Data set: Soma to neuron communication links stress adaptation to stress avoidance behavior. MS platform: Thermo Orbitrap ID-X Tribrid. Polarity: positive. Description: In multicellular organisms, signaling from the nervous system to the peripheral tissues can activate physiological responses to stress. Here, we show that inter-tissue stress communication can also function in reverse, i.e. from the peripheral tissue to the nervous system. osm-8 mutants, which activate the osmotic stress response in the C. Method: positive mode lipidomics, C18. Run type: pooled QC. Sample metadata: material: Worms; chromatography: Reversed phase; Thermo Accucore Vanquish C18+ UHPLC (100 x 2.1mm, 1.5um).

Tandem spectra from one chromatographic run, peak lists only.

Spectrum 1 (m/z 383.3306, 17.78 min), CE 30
```
[383.3313 100]
[88.1120 24]
[293.7111 20]
[349.1167 18]
```

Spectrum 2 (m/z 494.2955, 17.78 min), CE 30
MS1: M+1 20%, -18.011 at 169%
```
[102.1285 100]
[455.4828 76]
[440.3335 72]
[59.0604 71]
```

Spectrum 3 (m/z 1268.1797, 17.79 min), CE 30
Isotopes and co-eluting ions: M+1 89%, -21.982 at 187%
```
[630.5793 100]
[660.5906 88]
[631.5823 12]
[661.5951 8]
[692.5330 3]
[379.2076 2]
[342.2124 2]
```

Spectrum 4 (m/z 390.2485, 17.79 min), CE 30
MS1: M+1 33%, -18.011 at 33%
```
[149.0231 100]
[88.1120 21]
[167.0339 13]
[74.0968 6]
[112.1354 5]
[98.0442 5]
```

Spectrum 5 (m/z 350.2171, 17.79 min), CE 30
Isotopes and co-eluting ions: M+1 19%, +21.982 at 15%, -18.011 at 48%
```
[291.1821 100]
[73.5084 96]
[80.4162 83]
[70.7799 82]
[53.4534 76]
[285.6245 76]
```

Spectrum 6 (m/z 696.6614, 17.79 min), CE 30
```
[88.1119 100]
[89.1155 10]
[184.0720 3]
[248.0927 3]
[268.2623 3]
```

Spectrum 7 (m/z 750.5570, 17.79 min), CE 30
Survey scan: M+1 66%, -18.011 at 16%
```
[88.1119 100]
[589.0554 4]
[159.5423 3]
[186.6893 3]
```

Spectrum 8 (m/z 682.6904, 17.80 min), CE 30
```
[250.2525 100]
[74.0963 74]
[88.1123 40]
[382.3019 35]
[238.2536 32]
[381.9168 30]
```

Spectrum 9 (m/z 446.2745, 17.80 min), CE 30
```
[88.1117 100]
[102.1277 21]
[59.0602 19]
[204.2126 17]
```

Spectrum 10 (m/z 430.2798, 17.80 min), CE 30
```
[88.1117 100]
[144.0097 24]
[50.7055 21]
```

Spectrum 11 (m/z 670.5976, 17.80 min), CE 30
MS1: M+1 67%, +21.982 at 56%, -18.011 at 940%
```
[652.6235 100]
[268.2630 88]
[250.2528 40]
[286.2740 38]
[634.6138 28]
[251.2357 12]
[238.2531 9]
[384.3835 8]
[616.6048 7]
[653.6258 7]
[304.2861 4]
[296.2925 4]
[268.2265 4]
[426.3993 3]
[250.2838 3]
[121.1008 3]
[95.0855 3]
[90.0553 3]
[125.1304 3]
[83.0855 2]
[564.3946 2]
[212.9736 2]
```

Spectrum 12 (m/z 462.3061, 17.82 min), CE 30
```
[88.1118 100]
[102.1278 44]
[59.0604 34]
[401.9325 18]
```

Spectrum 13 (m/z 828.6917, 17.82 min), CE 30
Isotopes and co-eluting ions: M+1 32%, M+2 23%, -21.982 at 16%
```
[250.2522 100]
[184.0734 42]
[630.6183 30]
[238.2535 28]
[177.8393 15]
[113.1553 15]
[493.4306 15]
[126.9678 14]
[717.6981 14]
[395.3961 14]
[739.6568 13]
```

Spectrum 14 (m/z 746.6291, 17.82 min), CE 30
```
[605.5818 100]
[89.0596 77]
[133.0863 74]
[85.1011 57]
[184.0735 44]
[422.3346 35]
[81.0696 34]
[513.3144 34]
[94.1263 32]
```

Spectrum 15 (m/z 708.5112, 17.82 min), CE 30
```
[551.3284 100]
[495.2663 95]
[607.3845 62]
[663.4548 28]
[439.2050 25]
[552.3306 16]
[227.0213 15]
[607.2805 14]
[206.0472 12]
```

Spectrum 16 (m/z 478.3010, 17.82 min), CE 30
```
[88.1119 100]
[59.0602 4]
[97.0653 3]
[75.9017 2]
[150.0283 2]
```

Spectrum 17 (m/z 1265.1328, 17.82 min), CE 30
```
[630.5784 100]
[155.9912 12]
```

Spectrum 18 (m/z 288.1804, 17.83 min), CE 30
```
[106.0861 100]
[88.0754 59]
[227.2008 13]
[66.6287 11]
[68.2130 11]
```

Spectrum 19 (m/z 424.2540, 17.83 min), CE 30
```
[133.0856 100]
[89.0595 81]
[126.8535 53]
[240.1613 50]
```

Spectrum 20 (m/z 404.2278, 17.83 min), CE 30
```
[88.1119 100]
[102.1281 29]
[92.3229 25]
```

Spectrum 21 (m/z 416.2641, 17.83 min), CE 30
```
[88.1119 100]
[102.1277 34]
[259.8275 27]
[220.8092 26]
[190.0602 26]
[199.0842 26]
[74.9117 26]
```

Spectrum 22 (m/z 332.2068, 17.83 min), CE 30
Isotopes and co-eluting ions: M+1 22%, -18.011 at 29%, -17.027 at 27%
```
[88.1117 100]
[147.1604 67]
[80.8946 65]
[310.8308 65]
[202.7837 64]
```

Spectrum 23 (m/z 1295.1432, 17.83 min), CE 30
```
[660.5914 100]
[489.8287 14]
[139.9076 12]
[174.4948 11]
```

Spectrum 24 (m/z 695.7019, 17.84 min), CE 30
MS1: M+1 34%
```
[88.1119 100]
[243.7925 10]
[165.9357 10]
```

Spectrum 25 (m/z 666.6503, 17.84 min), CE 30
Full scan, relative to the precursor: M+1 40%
```
[250.2528 100]
[492.1984 54]
[619.9427 54]
[410.3628 52]
```

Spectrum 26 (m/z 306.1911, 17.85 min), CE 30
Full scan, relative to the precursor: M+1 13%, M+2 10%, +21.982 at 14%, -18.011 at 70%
```
[82.1913 100]
[296.6028 100]
[74.6822 93]
[141.4190 91]
[125.3561 89]
[72.0739 89]
[202.1510 85]
[112.4952 83]
[156.1553 82]
```

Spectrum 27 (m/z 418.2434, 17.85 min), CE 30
```
[88.1120 100]
[74.0964 38]
[345.2366 33]
[321.7364 31]
[298.1106 30]
[55.8949 27]
[51.0598 26]
[169.1081 26]
```

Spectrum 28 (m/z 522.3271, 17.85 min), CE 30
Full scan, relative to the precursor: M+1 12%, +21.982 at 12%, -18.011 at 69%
```
[88.1119 100]
[102.1277 59]
[102.3256 53]
[84.1656 52]
[57.9575 48]
```

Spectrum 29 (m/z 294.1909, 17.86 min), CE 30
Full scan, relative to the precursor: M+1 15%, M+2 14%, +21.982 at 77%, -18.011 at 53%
```
[65.7548 100]
[85.9297 97]
[75.9235 88]
```

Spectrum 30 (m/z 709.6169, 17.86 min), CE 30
```
[552.3333 100]
[495.2619 63]
[496.2691 57]
[102.1278 56]
[608.3940 34]
[80.0443 28]
```

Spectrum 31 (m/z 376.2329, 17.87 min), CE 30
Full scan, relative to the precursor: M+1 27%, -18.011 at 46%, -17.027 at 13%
```
[88.1117 100]
[59.8246 23]
[81.4949 23]
[95.3250 20]
[101.2262 19]
[66.6685 19]
```

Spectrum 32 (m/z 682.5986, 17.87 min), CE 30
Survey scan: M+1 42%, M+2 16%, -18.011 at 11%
```
[596.5208 100]
[315.2594 97]
[157.7462 92]
[201.6046 90]
[352.3576 84]
```

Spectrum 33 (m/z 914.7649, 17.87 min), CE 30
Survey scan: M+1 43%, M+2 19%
```
[244.5892 100]
[183.0132 90]
[749.4551 83]
[235.0770 81]
```

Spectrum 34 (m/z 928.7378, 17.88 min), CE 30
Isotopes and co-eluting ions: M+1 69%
```
[184.0728 100]
[560.5762 75]
[288.5327 72]
[254.2388 67]
```

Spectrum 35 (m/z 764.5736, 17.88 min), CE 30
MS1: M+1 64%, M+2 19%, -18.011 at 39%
```
[102.1276 100]
[394.4957 6]
[549.6197 6]
```

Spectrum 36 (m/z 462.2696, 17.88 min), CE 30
```
[88.1120 100]
[102.1279 86]
[86.4191 34]
[139.3086 33]
[186.7082 31]
[134.3742 29]
[54.1253 29]
```

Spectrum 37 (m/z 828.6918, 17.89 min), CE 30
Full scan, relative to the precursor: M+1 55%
```
[250.2526 100]
[251.2561 89]
[184.0732 59]
[632.6233 32]
[252.2594 25]
[238.2531 19]
[239.2570 12]
[620.6284 11]
[631.6281 10]
[650.6367 10]
[269.2680 9]
[268.2636 8]
[634.6442 7]
[386.6801 6]
[206.2216 5]
[256.7464 5]
[163.1458 5]
[389.2337 5]
[240.2618 4]
```

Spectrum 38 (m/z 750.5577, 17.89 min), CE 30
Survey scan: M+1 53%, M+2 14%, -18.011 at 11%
```
[88.1119 100]
[89.0794 3]
[184.0733 3]
[280.8585 3]
```

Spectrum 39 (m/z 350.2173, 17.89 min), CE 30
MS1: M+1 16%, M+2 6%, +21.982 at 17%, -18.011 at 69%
```
[69.3100 100]
[54.9725 91]
[64.6943 87]
[70.1240 85]
[185.7161 84]
[155.5103 83]
[283.5943 83]
[72.7011 82]
[138.4022 70]
```

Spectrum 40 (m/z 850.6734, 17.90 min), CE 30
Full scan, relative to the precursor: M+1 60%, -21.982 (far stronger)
```
[850.6731 100]
[184.0734 4]
[185.0769 1]
[186.0781 1]
[616.0843 1]
[412.0740 1]
[345.0348 1]
[351.6919 1]
```

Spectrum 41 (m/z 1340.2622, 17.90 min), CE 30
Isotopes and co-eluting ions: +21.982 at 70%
```
[247.6018 100]
[390.1740 95]
[198.5227 93]
[179.1175 86]
```

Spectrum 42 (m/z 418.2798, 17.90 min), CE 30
```
[88.1119 100]
[74.0962 35]
[51.0111 31]
[146.0210 31]
[267.0536 29]
```

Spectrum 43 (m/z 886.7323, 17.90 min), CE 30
```
[113.0595 100]
[598.0866 30]
[545.4333 28]
[95.0487 27]
[173.0808 26]
[136.0331 25]
[379.8810 25]
```

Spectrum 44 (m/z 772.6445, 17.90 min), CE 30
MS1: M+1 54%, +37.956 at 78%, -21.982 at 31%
```
[184.0729 100]
[182.7869 18]
[116.7461 18]
```

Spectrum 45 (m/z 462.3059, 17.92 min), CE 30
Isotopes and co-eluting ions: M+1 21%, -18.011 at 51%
```
[88.1119 100]
[102.1273 74]
[59.0603 27]
[369.9192 27]
```

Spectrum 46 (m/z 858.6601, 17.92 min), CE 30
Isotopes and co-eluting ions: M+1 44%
```
[184.0731 100]
[109.1011 94]
[680.6604 79]
[362.2239 72]
[173.1322 68]
[697.1294 65]
[366.2703 65]
[533.3921 64]
[267.8348 61]
[129.0761 58]
```

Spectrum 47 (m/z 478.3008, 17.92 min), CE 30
```
[88.1118 100]
[59.0603 5]
[206.1531 3]
[325.9659 2]
[356.7889 2]
```

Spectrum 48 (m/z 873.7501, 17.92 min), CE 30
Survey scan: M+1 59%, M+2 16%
```
[250.2531 100]
[630.6183 37]
[184.0724 17]
[223.1949 15]
[377.6848 15]
```

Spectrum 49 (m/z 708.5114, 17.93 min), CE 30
```
[495.2673 100]
[551.3243 95]
[607.3932 74]
[663.4529 29]
[439.2010 18]
[457.2789 14]
[568.6305 14]
[207.0180 13]
[314.7682 12]
```

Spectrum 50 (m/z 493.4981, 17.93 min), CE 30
```
[102.1277 100]
[59.0603 92]
[97.1011 77]
[71.0854 50]
[111.1170 37]
[88.1119 36]
[433.2133 34]
[205.2519 33]
[85.1011 31]
[83.0855 30]
[61.0288 27]
[196.9342 26]
```

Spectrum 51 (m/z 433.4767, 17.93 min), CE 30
```
[59.0604 100]
[88.1119 66]
[83.0855 50]
[97.1010 50]
[71.0852 44]
[101.0022 31]
[195.2158 28]
[143.1487 28]
[266.3260 27]
```
